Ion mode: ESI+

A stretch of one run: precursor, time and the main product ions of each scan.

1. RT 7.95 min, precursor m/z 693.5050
ion 693.5089: 100; ion 691.4954: 10; ion 690.5340: 3; ion 675.4883: 4; ion 319.2289: 4; ion 147.1169: 4; ion 123.1181: 3

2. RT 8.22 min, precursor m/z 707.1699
ion 707.1689: 100; ion 431.0862: 2; ion 373.1040: 1; ion 361.0330: 1; ion 359.0270: 2; ion 358.0663: 2; ion 357.0679: 5; ion 356.0694: 4; ion 355.0705: 3; ion 343.0140: 2; ion 342.0200: 1; ion 301.0639: 1; ion 300.0622: 2; ion 299.0624: 1; ion 285.0084: 1; ion 281.0536: 1; ion 267.9992: 1; ion 225.0604: 1; ion 224.0621: 1; ion 223.0624: 2; ion 184.0731: 5; ion 73.0455: 1

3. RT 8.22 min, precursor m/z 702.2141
ion 430.0882: 11; ion 429.0889: 22; ion 417.3178: 20; ion 416.3149: 34; ion 372.1027: 13; ion 371.1000: 22; ion 359.0299: 25; ion 357.0688: 21; ion 356.0700: 34; ion 355.0695: 100; ion 342.2893: 11; ion 342.0161: 14; ion 341.2833: 20; ion 341.0172: 28; ion 323.2767: 18; ion 299.0605: 30; ion 297.0834: 11; ion 285.0081: 22; ion 281.0511: 21; ion 266.9986: 19; ion 223.0632: 32; ion 184.0715: 20

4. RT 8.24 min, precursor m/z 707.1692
ion 707.1683: 100; ion 705.5061: 2; ion 705.4545: 3; ion 705.0004: 3; ion 704.5073: 3; ion 431.0913: 2; ion 373.1001: 2; ion 371.1032: 2; ion 360.0318: 2; ion 357.0716: 8; ion 356.0692: 2; ion 355.0637: 4; ion 343.0161: 5; ion 342.0138: 2; ion 283.0479: 2; ion 281.0541: 2; ion 225.0634: 3; ion 224.0667: 2; ion 223.0629: 4; ion 207.0331: 2; ion 184.0735: 12; ion 95.0871: 2

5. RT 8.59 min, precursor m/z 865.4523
ion 737.5354: 3; ion 699.5406: 13; ion 698.5421: 52; ion 697.5366: 100; ion 695.5190: 3

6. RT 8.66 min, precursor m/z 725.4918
ion 725.4944: 100; ion 723.5763: 7; ion 722.4778: 10; ion 686.4431: 6; ion 685.4361: 47; ion 663.4390: 7; ion 604.4321: 10; ion 582.4504: 7; ion 551.3277: 6; ion 389.2645: 6; ion 219.1700: 8; ion 217.2006: 6; ion 167.0682: 7; ion 149.1363: 7; ion 117.0906: 6; ion 95.0867: 7

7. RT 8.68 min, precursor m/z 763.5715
ion 763.5696: 100; ion 761.5706: 6; ion 761.5009: 5; ion 760.8654: 6; ion 760.5345: 8; ion 760.4802: 6; ion 699.4822: 6; ion 524.3868: 5; ion 435.2792: 5; ion 185.0447: 5; ion 108.0862: 5

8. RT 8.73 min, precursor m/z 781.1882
ion 781.1870: 100; ion 431.0847: 2; ion 429.0853: 2; ion 373.0963: 3; ion 372.1026: 2; ion 371.1016: 2; ion 359.0308: 3; ion 358.0708: 2; ion 357.0689: 7; ion 356.0711: 6; ion 355.0707: 9; ion 343.0154: 2; ion 301.0581: 2; ion 300.0637: 2; ion 299.0620: 3; ion 286.0134: 2; ion 285.0099: 2; ion 283.0509: 2; ion 282.0529: 2; ion 281.0531: 3; ion 223.0635: 4; ion 149.0436: 2

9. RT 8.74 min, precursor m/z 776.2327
ion 774.5263: 7; ion 445.1193: 10; ion 430.0865: 9; ion 429.0898: 26; ion 372.1008: 13; ion 371.1001: 31; ion 360.0261: 10; ion 359.0273: 22; ion 357.0674: 18; ion 356.0695: 38; ion 355.0696: 100; ion 342.0152: 9; ion 341.0182: 26; ion 300.0651: 11; ion 299.0631: 26; ion 297.0810: 9; ion 285.0101: 19; ion 282.0526: 10; ion 281.0510: 37; ion 266.9993: 14; ion 223.0625: 30; ion 149.0439: 10

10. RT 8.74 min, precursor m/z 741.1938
ion 416.0432: 15; ion 415.0371: 40; ion 360.0296: 16; ion 359.0270: 49; ion 355.0702: 32; ion 342.0166: 15; ion 341.0193: 45; ion 326.9647: 15; ion 301.0576: 16; ion 300.0600: 29; ion 299.0614: 100; ion 283.0502: 15; ion 282.0523: 17; ion 281.0519: 84; ion 239.0954: 30; ion 225.0444: 23; ion 221.0850: 33; ion 207.0319: 13; ion 167.0544: 23; ion 149.0441: 44; ion 147.0657: 41; ion 73.0463: 18

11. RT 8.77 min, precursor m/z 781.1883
ion 781.1855: 100; ion 725.5062: 3; ion 447.1209: 2; ion 430.0845: 3; ion 371.0982: 3; ion 359.0349: 2; ion 358.0672: 3; ion 357.0641: 5; ion 356.0690: 6; ion 355.0701: 5; ion 341.0197: 3; ion 300.0669: 3; ion 299.0622: 4; ion 297.0828: 2; ion 287.0104: 2; ion 286.0086: 3; ion 285.0092: 3; ion 283.0447: 6; ion 281.0482: 7; ion 266.9987: 3; ion 225.0473: 2; ion 224.0639: 3

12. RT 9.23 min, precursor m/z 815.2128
ion 429.0862: 6; ion 418.9960: 6; ion 415.0361: 14; ion 400.9897: 8; ion 359.0294: 10; ion 357.0706: 17; ion 356.0716: 32; ion 355.0706: 100; ion 341.0171: 17; ion 300.0645: 13; ion 299.0627: 38; ion 285.0109: 20; ion 282.0501: 11; ion 281.0518: 31; ion 266.9986: 19; ion 239.0941: 38; ion 225.0428: 11; ion 221.0844: 20; ion 207.0300: 10; ion 167.0533: 10; ion 149.0447: 20; ion 147.0643: 24

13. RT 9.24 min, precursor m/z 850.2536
ion 446.1198: 10; ion 445.1183: 9; ion 431.0901: 8; ion 430.0876: 12; ion 429.0886: 23; ion 415.0402: 8; ion 373.0992: 7; ion 372.0987: 19; ion 371.1020: 35; ion 361.0257: 7; ion 359.0279: 28; ion 357.0617: 24; ion 356.0706: 28; ion 355.0704: 100; ion 341.0171: 18; ion 299.0646: 19; ion 285.0102: 9; ion 281.0531: 19; ion 267.0008: 18; ion 225.0435: 7; ion 224.0621: 6; ion 223.0627: 24

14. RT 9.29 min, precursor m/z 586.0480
ion 586.0444: 38; ion 583.3514: 4; ion 559.0231: 16; ion 558.0131: 100; ion 475.9940: 16; ion 455.9994: 6; ion 413.9781: 5; ion 411.9812: 4; ion 351.9603: 5; ion 331.9543: 8; ion 283.2661: 7; ion 265.2587: 15; ion 247.2482: 6; ion 191.1810: 7; ion 165.1640: 4; ion 138.0603: 4; ion 121.1003: 6; ion 111.0801: 4; ion 81.0696: 4

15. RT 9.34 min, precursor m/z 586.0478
ion 586.0438: 40; ion 560.0220: 4; ion 559.0181: 18; ion 558.0173: 100; ion 475.9991: 9; ion 393.9736: 7; ion 329.9569: 5; ion 179.0680: 5; ion 113.0586: 5

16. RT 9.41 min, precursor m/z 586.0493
ion 586.0474: 53; ion 583.4839: 7; ion 559.0209: 18; ion 558.0193: 100; ion 475.9949: 6; ion 455.9867: 13; ion 413.9784: 8; ion 394.9663: 5; ion 393.9718: 14; ion 391.9758: 5; ion 355.1109: 5; ion 351.9650: 6

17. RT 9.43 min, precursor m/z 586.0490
ion 586.0488: 37; ion 559.0195: 11; ion 558.0185: 100; ion 530.3812: 8; ion 475.9926: 10; ion 475.3230: 4; ion 474.3142: 12; ion 456.9924: 5; ion 455.9942: 8; ion 393.9684: 11; ion 253.1086: 4; ion 171.1185: 4

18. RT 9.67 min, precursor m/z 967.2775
ion 503.1104: 9; ion 445.1216: 7; ion 431.0894: 8; ion 430.0912: 19; ion 429.0894: 49; ion 415.0359: 9; ion 373.1043: 12; ion 372.1024: 13; ion 371.1005: 34; ion 361.0231: 9; ion 359.0296: 27; ion 357.0687: 21; ion 356.0713: 40; ion 355.0695: 100; ion 342.0168: 8; ion 341.0196: 24; ion 299.0618: 15; ion 281.0508: 15; ion 266.9983: 7; ion 239.0951: 7; ion 223.0610: 11; ion 221.0850: 10

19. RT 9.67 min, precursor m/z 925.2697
ion 923.0141: 12; ion 922.0142: 48; ion 446.1212: 8; ion 445.1201: 14; ion 430.0863: 11; ion 429.0889: 27; ion 373.1009: 6; ion 372.1043: 17; ion 371.1002: 40; ion 360.0300: 6; ion 359.0282: 19; ion 357.0700: 19; ion 356.0715: 26; ion 355.0705: 100; ion 341.0198: 12; ion 299.0605: 26; ion 297.0815: 7; ion 285.0095: 7; ion 281.0499: 12; ion 266.9997: 9; ion 223.0627: 13; ion 147.0643: 8

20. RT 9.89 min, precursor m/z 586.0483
ion 586.0505: 39; ion 560.0253: 11; ion 559.0230: 24; ion 558.0178: 100; ion 496.0003: 5; ion 475.9963: 24; ion 413.9829: 7; ion 393.9711: 7; ion 195.0955: 6

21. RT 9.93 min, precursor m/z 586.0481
ion 586.0478: 31; ion 564.5716: 8; ion 559.0211: 10; ion 558.0146: 100; ion 475.9999: 10; ion 455.9812: 11; ion 393.9692: 15; ion 209.0786: 8
